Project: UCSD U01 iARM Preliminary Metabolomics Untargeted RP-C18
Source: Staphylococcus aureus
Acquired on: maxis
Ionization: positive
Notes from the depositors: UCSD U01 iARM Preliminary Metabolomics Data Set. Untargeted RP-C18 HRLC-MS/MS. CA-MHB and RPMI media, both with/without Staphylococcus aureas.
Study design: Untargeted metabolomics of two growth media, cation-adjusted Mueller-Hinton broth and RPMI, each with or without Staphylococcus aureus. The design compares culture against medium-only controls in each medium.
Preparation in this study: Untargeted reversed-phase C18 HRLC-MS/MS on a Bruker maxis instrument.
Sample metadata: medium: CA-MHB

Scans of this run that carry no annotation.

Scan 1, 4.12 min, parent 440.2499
84.083 [15]
120.080 [12]
129.106 [15]
136.077 [22]
142.122 [31]
147.079 [18]
156.075 [14]
169.134 [39]
171.116 [18]
185.166 [14]
197.129 [17]
199.145 [13]
215.139 [17]
218.140 [13]
226.117 [11]
227.103 [11]
244.129 [100]
245.129 [17]
306.146 [14]
337.137 [13]
342.138 [17]
344.160 [12]

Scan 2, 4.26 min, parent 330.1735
110.072 [13]
116.070 [20]
120.082 [77]
126.057 [13]
130.051 [18]
141.103 [46]
143.118 [45]
148.062 [14]
169.097 [20]
169.133 [10]
171.114 [51]
174.126 [16]
197.104 [14]
208.074 [12]
217.133 [100]
218.137 [17]
225.099 [34]
227.104 [12]
245.114 [84]
245.163 [9]
246.118 [11]
268.164 [9]

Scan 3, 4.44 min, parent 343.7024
110.070 [8]
112.087 [50]
113.072 [10]
115.087 [8]
120.082 [14]
127.087 [16]
140.082 [12]
152.082 [10]
154.098 [11]
155.082 [45]
157.109 [20]
164.081 [8]
169.109 [100]
170.111 [10]
186.135 [65]
197.103 [57]
214.129 [99]
215.133 [11]
217.133 [23]
229.154 [36]
310.197 [10]
311.180 [20]

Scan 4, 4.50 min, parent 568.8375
115.088 [5]
129.102 [11]
133.061 [11]
169.132 [6]
183.149 [10]
197.129 [5]
198.122 [9]
200.138 [6]
213.087 [25]
226.118 [61]
227.122 [6]
230.113 [100]
231.115 [10]
242.148 [8]
243.134 [9]
339.201 [28]
340.203 [9]
356.217 [6]
371.187 [5]
440.248 [6]
468.244 [34]
469.245 [10]

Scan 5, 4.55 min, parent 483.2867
86.098 [10]
98.061 [6]
126.055 [7]
153.104 [5]
169.134 [5]
183.150 [35]
184.153 [6]
195.112 [9]
211.144 [31]
212.102 [7]
215.139 [100]
216.142 [12]
230.114 [7]
294.180 [13]
308.196 [19]
312.191 [9]
316.186 [5]
365.218 [6]
391.232 [11]
409.243 [12]
426.269 [6]
440.247 [9]

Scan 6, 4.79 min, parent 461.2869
110.072 [91]
116.070 [24]
126.054 [27]
136.082 [30]
167.081 [24]
178.134 [48]
183.147 [40]
215.138 [22]
217.133 [34]
223.157 [100]
229.154 [76]
235.083 [28]
245.127 [23]
251.149 [46]
294.151 [21]
305.124 [22]
312.154 [23]
342.178 [21]
344.143 [26]
372.140 [33]
455.264 [40]
461.284 [23]

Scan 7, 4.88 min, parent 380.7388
110.072 [69]
116.071 [31]
120.081 [33]
136.090 [18]
138.067 [14]
148.085 [16]
166.060 [37]
180.112 [27]
181.106 [23]
192.077 [47]
199.104 [20]
209.104 [100]
211.142 [14]
217.134 [25]
223.153 [15]
229.153 [34]
261.131 [43]
293.196 [21]
304.176 [14]
322.187 [55]
323.188 [23]
376.195 [37]

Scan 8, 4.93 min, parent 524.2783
120.081 [19]
167.120 [9]
171.149 [100]
172.153 [9]
195.114 [14]
199.144 [24]
209.091 [13]
217.134 [39]
245.117 [45]
246.124 [12]
342.180 [35]
358.211 [11]
376.682 [44]
377.185 [18]
395.152 [13]
425.209 [76]
425.709 [38]
426.213 [13]
455.265 [21]
480.258 [25]
508.239 [35]
509.246 [11]

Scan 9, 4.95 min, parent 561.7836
120.082 [8]
133.061 [5]
136.076 [100]
137.079 [9]
155.082 [11]
183.149 [10]
213.088 [9]
217.133 [41]
218.138 [6]
230.113 [36]
231.117 [6]
235.144 [39]
236.146 [6]
240.169 [4]
245.129 [13]
252.134 [8]
263.138 [9]
337.222 [15]
359.206 [6]
365.217 [8]
502.262 [5]
527.294 [10]

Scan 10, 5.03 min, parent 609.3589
116.071 [21]
169.135 [29]
183.149 [64]
185.167 [19]
187.109 [16]
197.131 [26]
200.139 [16]
211.143 [26]
212.147 [17]
217.134 [46]
229.154 [32]
230.113 [19]
244.128 [43]
245.129 [25]
266.113 [51]
351.202 [100]
352.206 [23]
364.162 [16]
379.194 [30]
478.260 [16]
606.314 [17]
607.310 [19]

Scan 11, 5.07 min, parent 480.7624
110.071 [34]
120.081 [22]
127.090 [17]
136.076 [100]
147.076 [31]
155.082 [52]
169.136 [25]
183.149 [78]
197.128 [27]
211.143 [51]
217.133 [63]
227.101 [16]
229.155 [20]
235.144 [26]
244.129 [40]
245.127 [72]
263.140 [38]
302.149 [17]
310.211 [22]
399.202 [32]
423.295 [18]
454.263 [17]

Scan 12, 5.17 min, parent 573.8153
120.082 [24]
171.150 [100]
172.154 [11]
195.114 [10]
199.109 [26]
199.145 [27]
217.134 [33]
227.103 [26]
229.119 [10]
245.129 [25]
342.182 [20]
344.182 [24]
358.214 [10]
425.211 [10]
426.218 [41]
426.721 [21]
427.271 [11]
455.266 [24]
472.292 [12]
474.745 [95]
475.247 [49]
475.749 [17]

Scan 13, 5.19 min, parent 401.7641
86.098 [8]
110.073 [41]
111.077 [9]
138.066 [9]
166.062 [46]
178.135 [17]
183.150 [14]
190.135 [8]
211.146 [10]
223.156 [40]
224.159 [8]
229.155 [40]
233.141 [11]
234.125 [34]
251.151 [100]
252.153 [15]
261.135 [18]
279.146 [14]
346.225 [6]
364.235 [30]
365.239 [8]
376.199 [23]

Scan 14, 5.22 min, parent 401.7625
86.098 [5]
110.072 [49]
166.061 [46]
178.134 [14]
183.149 [13]
190.134 [8]
211.143 [14]
221.104 [6]
223.155 [40]
224.159 [5]
229.154 [29]
230.157 [6]
233.139 [15]
234.123 [28]
249.098 [7]
251.150 [100]
252.153 [10]
261.136 [16]
279.145 [13]
364.233 [34]
365.237 [7]
376.197 [24]

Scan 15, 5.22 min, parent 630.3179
155.082 [8]
181.097 [7]
183.147 [11]
185.091 [14]
192.112 [8]
209.091 [15]
215.137 [6]
217.136 [7]
226.120 [7]
226.152 [7]
227.102 [9]
229.154 [100]
230.114 [7]
230.158 [17]
233.096 [10]
235.106 [6]
243.131 [12]
244.129 [7]
245.127 [8]
253.116 [14]
283.108 [6]
360.192 [6]

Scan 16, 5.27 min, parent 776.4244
119.083 [13]
120.082 [17]
169.134 [19]
183.148 [15]
197.128 [18]
211.146 [12]
215.140 [27]
230.113 [31]
245.113 [100]
246.115 [24]
296.196 [23]
298.173 [14]
331.159 [17]
342.179 [16]
395.269 [13]
455.265 [14]
530.298 [14]
583.324 [38]
584.324 [14]
707.404 [12]
725.416 [18]
774.413 [16]

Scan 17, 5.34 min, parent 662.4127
86.100 [14]
110.072 [30]
169.134 [56]
183.148 [46]
185.166 [63]
197.127 [25]
211.143 [16]
213.161 [26]
223.156 [15]
226.122 [15]
227.116 [15]
229.154 [100]
244.127 [34]
245.115 [32]
251.150 [20]
261.126 [13]
363.179 [25]
407.204 [33]
408.210 [15]
441.759 [13]
476.265 [18]
555.837 [16]

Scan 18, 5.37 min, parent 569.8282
86.098 [41]
110.072 [43]
120.081 [80]
130.049 [45]
136.075 [44]
147.080 [46]
183.149 [96]
195.114 [58]
197.125 [60]
199.105 [63]
211.143 [69]
213.158 [41]
217.134 [58]
227.102 [58]
229.153 [97]
244.128 [93]
245.121 [100]
310.209 [52]
342.183 [40]
427.268 [40]
455.263 [55]
472.298 [40]

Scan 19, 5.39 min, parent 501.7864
86.097 [10]
110.073 [18]
120.081 [17]
127.088 [8]
136.076 [25]
155.083 [29]
183.150 [24]
184.149 [9]
185.165 [35]
211.146 [16]
213.158 [12]
214.160 [8]
217.134 [39]
223.154 [18]
229.154 [100]
230.158 [9]
245.127 [32]
251.149 [10]
261.121 [18]
286.175 [16]
383.227 [17]
399.200 [8]

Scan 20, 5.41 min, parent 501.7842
110.073 [19]
120.082 [14]
126.052 [18]
136.077 [22]
167.116 [14]
169.135 [19]
178.131 [14]
183.151 [25]
185.167 [20]
195.111 [21]
211.145 [30]
217.135 [12]
223.156 [13]
229.154 [100]
230.161 [13]
233.130 [13]
243.128 [12]
251.149 [20]
308.194 [17]
342.181 [12]
348.199 [12]
445.212 [12]

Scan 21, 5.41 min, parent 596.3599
110.072 [12]
116.072 [8]
120.082 [13]
130.052 [12]
147.076 [34]
183.150 [12]
197.127 [11]
211.146 [12]
217.132 [18]
219.148 [8]
227.103 [18]
229.153 [16]
244.129 [100]
245.129 [24]
342.182 [20]
344.195 [12]
413.252 [29]
441.251 [29]
442.251 [9]
498.745 [9]
526.338 [10]
554.332 [27]

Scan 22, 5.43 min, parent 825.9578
197.128 [18]
199.108 [31]
227.102 [48]
229.117 [13]
230.114 [31]
245.127 [13]
296.197 [33]
298.176 [10]
331.162 [16]
342.181 [17]
344.181 [100]
345.184 [16]
395.262 [20]
430.223 [10]
455.264 [19]
472.293 [14]
583.322 [53]
584.325 [20]
626.348 [17]
707.407 [22]
725.415 [31]
726.420 [12]

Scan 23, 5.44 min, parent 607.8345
120.082 [24]
136.075 [59]
139.093 [25]
155.083 [45]
167.081 [23]
183.149 [70]
212.102 [67]
213.087 [47]
217.136 [62]
229.155 [49]
235.144 [82]
240.173 [42]
245.128 [45]
246.146 [66]
252.133 [46]
263.136 [36]
337.224 [100]
342.177 [28]
343.196 [75]
344.185 [47]
365.215 [72]
484.283 [26]

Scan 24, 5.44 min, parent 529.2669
98.060 [5]
104.054 [12]
120.080 [5]
136.075 [5]
139.087 [8]
142.087 [10]
144.083 [5]
163.090 [5]
172.077 [5]
181.096 [9]
183.149 [4]
187.090 [8]
207.112 [7]
225.123 [28]
229.099 [11]
229.154 [100]
230.157 [19]
255.116 [8]
273.126 [19]
274.128 [7]

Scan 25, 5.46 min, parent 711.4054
197.128 [18]
199.108 [57]
217.133 [9]
227.102 [64]
228.105 [10]
229.118 [32]
245.126 [9]
247.129 [16]
296.195 [13]
298.175 [37]
342.181 [17]
344.180 [100]
345.182 [15]
397.242 [44]
398.246 [12]
455.263 [16]
456.267 [9]
472.290 [10]
496.310 [30]
497.316 [10]
583.322 [32]
584.325 [14]

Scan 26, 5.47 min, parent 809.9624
195.114 [6]
197.126 [4]
200.139 [7]
263.139 [41]
264.142 [6]
308.195 [5]
360.191 [100]
361.193 [20]
409.246 [6]
638.351 [7]

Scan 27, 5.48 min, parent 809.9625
195.112 [4]
197.128 [4]
200.139 [11]
263.138 [42]
264.141 [7]
360.191 [100]
361.194 [22]
638.349 [8]

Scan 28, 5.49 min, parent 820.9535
155.118 [5]
183.149 [7]
200.139 [28]
201.140 [7]
211.146 [12]
212.103 [5]
215.138 [5]
217.131 [7]
228.134 [7]
229.153 [9]
230.113 [6]
245.113 [5]
263.139 [36]
264.139 [8]
308.196 [8]
360.190 [100]
361.192 [22]
365.224 [5]
620.338 [5]
707.390 [25]
707.892 [23]
708.390 [8]

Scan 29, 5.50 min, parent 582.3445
110.073 [53]
130.052 [13]
136.076 [79]
147.076 [16]
183.149 [36]
211.143 [46]
223.153 [23]
227.103 [12]
229.155 [100]
230.159 [21]
231.124 [34]
235.144 [32]
244.129 [41]
251.149 [37]
263.139 [19]
284.138 [14]
348.202 [23]
349.201 [14]
360.192 [16]
374.204 [12]
392.232 [17]
461.290 [33]

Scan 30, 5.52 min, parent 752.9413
86.097 [5]
98.061 [5]
167.118 [6]
169.132 [6]
183.149 [14]
184.151 [5]
195.114 [5]
211.143 [7]
215.139 [7]
229.154 [12]
263.138 [58]
264.140 [14]
308.199 [9]
360.191 [100]
361.193 [25]
362.193 [5]
459.262 [5]
523.804 [5]
620.332 [5]
638.353 [6]
650.381 [5]
751.433 [10]

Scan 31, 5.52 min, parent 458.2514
103.056 [22]
110.072 [34]
120.081 [40]
127.091 [29]
149.017 [28]
155.083 [31]
162.092 [87]
163.096 [31]
183.150 [26]
184.157 [19]
211.145 [24]
217.134 [67]
225.198 [22]
229.157 [53]
245.125 [50]
251.147 [31]
261.160 [100]
262.163 [35]
285.192 [20]
289.153 [65]
302.152 [32]
400.204 [20]

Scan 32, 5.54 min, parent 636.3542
120.081 [63]
136.078 [31]
166.087 [50]
171.150 [36]
183.149 [29]
195.119 [32]
199.107 [44]
211.143 [51]
217.133 [41]
226.120 [29]
227.103 [100]
229.151 [43]
233.131 [39]
238.154 [30]
261.131 [36]
326.172 [29]
342.182 [42]
373.188 [30]
455.263 [54]
472.292 [32]
491.250 [35]
583.321 [89]

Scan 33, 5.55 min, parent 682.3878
173.129 [37]
183.148 [21]
195.111 [16]
197.128 [24]
199.110 [14]
211.144 [18]
226.116 [33]
229.155 [21]
244.129 [18]
263.138 [68]
264.143 [13]
296.196 [19]
324.177 [12]
340.159 [39]
360.190 [100]
361.191 [24]
425.246 [12]
453.245 [37]
537.299 [12]
620.333 [18]
622.021 [16]
653.362 [15]

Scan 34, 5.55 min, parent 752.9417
126.054 [7]
183.150 [13]
195.111 [8]
197.129 [15]
199.106 [6]
211.143 [13]
217.132 [7]
229.154 [21]
230.114 [9]
230.152 [6]
263.138 [59]
264.140 [10]
296.196 [6]
308.195 [7]
311.197 [11]
344.183 [6]
360.191 [100]
361.193 [29]
424.278 [9]
523.349 [13]
638.343 [11]
751.435 [8]

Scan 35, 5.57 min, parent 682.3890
84.047 [19]
155.081 [19]
170.135 [14]
173.128 [20]
183.149 [20]
197.127 [21]
209.089 [13]
217.134 [17]
223.153 [13]
226.117 [31]
229.119 [14]
229.160 [25]
263.136 [59]
297.193 [15]
325.181 [13]
326.139 [15]
340.160 [15]
360.191 [100]
361.192 [34]
409.240 [22]
453.245 [15]
653.369 [17]

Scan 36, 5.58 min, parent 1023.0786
126.058 [8]
167.114 [5]
169.132 [6]
195.115 [5]
203.106 [9]
229.154 [5]
244.130 [5]
245.126 [7]
263.138 [22]
264.141 [8]
296.193 [5]
360.190 [100]
361.193 [19]
361.238 [5]
363.202 [7]
453.240 [6]
454.240 [5]
456.258 [5]
459.258 [5]
638.343 [5]
653.361 [15]
935.554 [5]

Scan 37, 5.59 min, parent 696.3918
120.082 [12]
148.063 [11]
155.117 [12]
195.113 [9]
197.128 [11]
200.140 [55]
201.141 [9]
217.132 [11]
228.133 [10]
245.114 [100]
246.119 [14]
342.181 [23]
427.269 [9]
455.263 [23]
472.290 [13]
486.269 [9]
555.323 [8]
583.321 [34]
584.328 [14]
620.334 [10]
638.347 [12]
639.355 [9]

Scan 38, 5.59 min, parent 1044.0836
120.082 [4]
148.061 [5]
200.138 [4]
245.113 [100]
246.116 [9]
342.179 [6]
355.159 [5]
373.171 [6]
427.271 [4]
455.265 [7]
472.290 [6]
486.265 [5]
583.322 [27]
584.324 [10]
638.347 [9]
827.427 [35]
828.431 [13]
829.433 [6]
865.475 [6]
1032.607 [9]
1033.618 [4]

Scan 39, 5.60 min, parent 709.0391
86.099 [24]
120.084 [13]
126.056 [24]
141.102 [22]
155.082 [15]
155.119 [20]
167.120 [14]
183.112 [30]
183.152 [29]
200.139 [100]
201.144 [21]
211.146 [22]
212.144 [16]
227.106 [13]
228.134 [18]
229.152 [33]
245.111 [16]
257.173 [13]
365.215 [15]
482.207 [17]
519.272 [13]
634.005 [17]

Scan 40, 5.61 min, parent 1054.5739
200.139 [42]
228.136 [18]
245.113 [100]
308.195 [17]
355.162 [19]
373.167 [14]
455.259 [12]
472.295 [18]
583.322 [27]
584.323 [15]
754.930 [13]
818.959 [14]
819.456 [12]
819.955 [13]
827.430 [62]
828.430 [29]
849.415 [21]
941.007 [35]
941.508 [45]
942.014 [24]
942.505 [18]
1054.575 [14]

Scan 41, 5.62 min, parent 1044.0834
245.113 [100]
246.118 [7]
308.201 [6]
342.180 [10]
355.162 [7]
373.170 [11]
455.265 [6]
456.268 [7]
486.277 [5]
583.321 [25]
584.323 [7]
638.345 [8]
827.426 [27]
828.425 [13]
829.436 [5]
865.475 [4]
1032.602 [6]
1033.609 [5]

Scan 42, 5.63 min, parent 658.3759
101.072 [9]
120.083 [13]
169.134 [12]
183.147 [24]
195.111 [15]
197.125 [11]
209.093 [10]
211.145 [12]
217.133 [18]
245.113 [100]
246.120 [20]
261.156 [9]
314.185 [9]
342.180 [19]
356.143 [11]
367.203 [11]
427.271 [10]
428.273 [12]
455.265 [24]
583.322 [32]
584.323 [9]
620.338 [10]

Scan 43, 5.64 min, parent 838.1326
120.081 [11]
173.127 [13]
197.128 [11]
209.092 [10]
226.118 [20]
245.114 [100]
246.119 [14]
296.198 [12]
340.161 [22]
342.179 [21]
453.245 [14]
455.263 [15]
472.294 [9]
486.272 [9]
583.323 [25]
638.356 [11]
653.362 [16]
793.411 [11]
821.415 [21]
822.423 [17]
827.431 [13]
834.471 [11]

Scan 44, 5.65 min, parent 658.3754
84.047 [14]
120.081 [14]
126.056 [11]
169.133 [13]
181.099 [15]
183.150 [14]
198.130 [10]
211.143 [20]
217.132 [20]
229.157 [23]
245.113 [100]
246.122 [17]
308.195 [12]
342.177 [29]
427.270 [13]
455.262 [33]
456.266 [17]
472.288 [18]
486.262 [14]
583.327 [25]
584.327 [12]
639.363 [11]

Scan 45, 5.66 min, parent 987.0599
148.060 [10]
244.127 [5]
245.113 [100]
246.116 [11]
312.189 [5]
314.181 [6]
342.179 [5]
355.155 [7]
365.219 [5]
373.168 [6]
395.265 [5]
427.274 [6]
455.260 [18]
567.303 [5]
583.321 [29]
584.323 [7]
751.430 [6]
752.426 [5]
827.424 [22]
828.428 [8]
984.478 [14]
985.482 [7]

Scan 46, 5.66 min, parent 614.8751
110.073 [16]
138.128 [16]
156.078 [16]
171.150 [26]
183.147 [47]
185.163 [13]
195.117 [20]
199.146 [14]
223.155 [21]
229.155 [100]
230.156 [28]
252.152 [15]
263.141 [27]
360.187 [13]
361.199 [14]
387.734 [26]
479.239 [24]
547.717 [13]
564.322 [16]
565.327 [13]
592.321 [37]
593.327 [13]

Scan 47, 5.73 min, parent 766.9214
169.133 [71]
197.129 [32]
199.108 [28]
217.134 [17]
227.102 [45]
229.116 [22]
245.126 [18]
296.195 [20]
310.138 [47]
342.179 [24]
344.181 [92]
345.183 [20]
381.212 [57]
409.206 [100]
410.211 [30]
455.264 [24]
480.280 [34]
508.274 [89]
509.277 [25]
583.323 [68]
584.325 [24]
607.343 [21]

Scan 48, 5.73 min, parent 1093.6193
199.108 [11]
227.102 [36]
229.117 [12]
247.129 [4]
308.196 [5]
342.180 [7]
344.181 [100]
345.184 [18]
454.228 [5]
455.266 [7]
472.239 [8]
583.322 [25]
584.324 [8]
638.346 [8]
865.479 [6]
926.497 [36]
927.498 [22]
928.506 [8]
1025.569 [5]
1032.606 [8]
1033.614 [5]

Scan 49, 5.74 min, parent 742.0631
86.099 [7]
141.103 [12]
155.117 [13]
183.112 [26]
183.149 [26]
184.115 [8]
184.154 [8]
199.109 [14]
200.140 [100]
201.141 [12]
211.146 [14]
215.139 [8]
228.135 [22]
229.154 [17]
255.108 [8]
440.247 [8]
474.746 [13]
584.326 [7]
633.662 [7]
666.026 [14]
666.356 [9]
668.023 [7]

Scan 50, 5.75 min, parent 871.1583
197.128 [11]
199.107 [33]
226.118 [13]
227.102 [44]
229.117 [12]
245.126 [10]
247.129 [9]
296.195 [11]
340.160 [30]
342.179 [21]
344.180 [100]
345.182 [20]
425.249 [13]
453.243 [20]
454.243 [10]
455.262 [15]
527.281 [15]
583.321 [50]
584.323 [18]
635.351 [10]
638.352 [17]
653.360 [23]

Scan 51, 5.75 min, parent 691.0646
86.099 [26]
120.082 [45]
167.117 [28]
169.134 [29]
183.148 [49]
199.108 [70]
211.146 [45]
227.103 [76]
229.116 [50]
229.156 [31]
245.128 [40]
250.120 [28]
308.195 [27]
342.181 [59]
344.180 [87]
345.183 [28]
358.213 [31]
427.269 [36]
455.262 [49]
583.322 [100]
584.322 [42]
650.385 [26]

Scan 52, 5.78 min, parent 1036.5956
199.107 [8]
211.148 [7]
227.101 [30]
228.106 [6]
229.118 [11]
247.128 [8]
342.181 [10]
344.181 [100]
345.183 [21]
346.189 [5]
426.238 [5]
427.272 [7]
454.229 [7]
455.265 [11]
457.267 [6]
472.243 [7]
583.322 [22]
751.434 [8]
926.499 [23]
927.497 [12]
928.495 [5]
1032.598 [6]

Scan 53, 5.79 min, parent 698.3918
86.099 [27]
120.080 [25]
169.136 [42]
183.153 [35]
195.108 [26]
197.128 [25]
199.107 [29]
211.144 [100]
217.136 [30]
227.104 [28]
229.152 [34]
245.110 [46]
308.194 [50]
344.179 [30]
358.209 [25]
360.188 [33]
391.235 [24]
455.267 [33]
474.752 [25]
537.301 [32]
555.333 [32]
583.328 [25]

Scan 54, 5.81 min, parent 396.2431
84.065 [7]
116.075 [7]
121.062 [6]
185.107 [17]
195.090 [14]
197.106 [9]
211.132 [6]
212.117 [100]
213.123 [11]
223.086 [7]
223.120 [10]
224.088 [6]
229.153 [23]
230.159 [11]
240.113 [12]
268.151 [6]
308.174 [12]
325.200 [19]
326.201 [9]
353.200 [21]
354.200 [7]
371.186 [7]

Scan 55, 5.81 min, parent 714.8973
136.076 [20]
155.082 [37]
169.130 [21]
183.149 [39]
195.119 [24]
197.130 [28]
211.140 [26]
217.128 [23]
229.156 [100]
230.158 [40]
245.127 [35]
286.174 [28]
323.176 [19]
342.178 [72]
365.218 [25]
383.227 [36]
384.233 [28]
441.249 [54]
443.244 [21]
479.259 [19]
576.317 [20]
604.306 [38]

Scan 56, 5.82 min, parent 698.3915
120.081 [25]
155.082 [72]
172.113 [17]
183.148 [66]
211.143 [47]
211.181 [17]
217.132 [40]
229.154 [100]
230.109 [17]
230.158 [19]
244.131 [17]
245.129 [25]
286.172 [55]
310.210 [28]
383.228 [46]
384.234 [22]
455.261 [16]
465.206 [20]
484.291 [20]
486.267 [17]
583.362 [20]
611.350 [19]

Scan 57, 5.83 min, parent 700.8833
120.082 [16]
127.087 [12]
155.082 [59]
183.150 [38]
211.143 [32]
217.132 [30]
218.134 [15]
229.154 [100]
240.169 [11]
245.125 [18]
261.121 [13]
286.175 [27]
310.210 [11]
373.220 [11]
383.226 [61]
384.232 [21]
399.199 [10]
455.260 [10]
484.294 [10]
583.357 [11]
611.356 [24]
612.358 [15]

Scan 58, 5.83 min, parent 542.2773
120.081 [31]
122.059 [26]
127.086 [25]
136.075 [50]
155.083 [42]
183.148 [52]
213.087 [100]
217.134 [96]
229.153 [77]
233.126 [35]
240.169 [31]
245.131 [27]
279.178 [28]
284.162 [28]
310.152 [27]
312.158 [39]
337.223 [87]
365.219 [25]
381.214 [25]
447.216 [51]
475.218 [48]
477.258 [33]

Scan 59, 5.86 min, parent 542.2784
136.076 [85]
155.082 [80]
167.081 [29]
183.150 [81]
187.107 [21]
213.088 [100]
215.103 [21]
217.132 [48]
229.154 [28]
240.170 [25]
245.131 [32]
252.134 [44]
266.149 [25]
284.158 [25]
312.152 [50]
337.221 [82]
365.218 [29]
367.163 [23]
399.199 [21]
447.223 [30]
466.221 [23]
475.215 [45]

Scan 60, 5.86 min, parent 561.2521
136.077 [26]
140.145 [26]
204.139 [98]
205.140 [18]
229.154 [66]
272.135 [26]
303.206 [100]
304.210 [19]
310.155 [24]
384.669 [19]
394.192 [27]
416.223 [17]
441.211 [42]
441.716 [44]
475.724 [26]
476.225 [26]
498.721 [28]
499.233 [24]
525.257 [35]
525.759 [17]
526.263 [17]
561.251 [36]
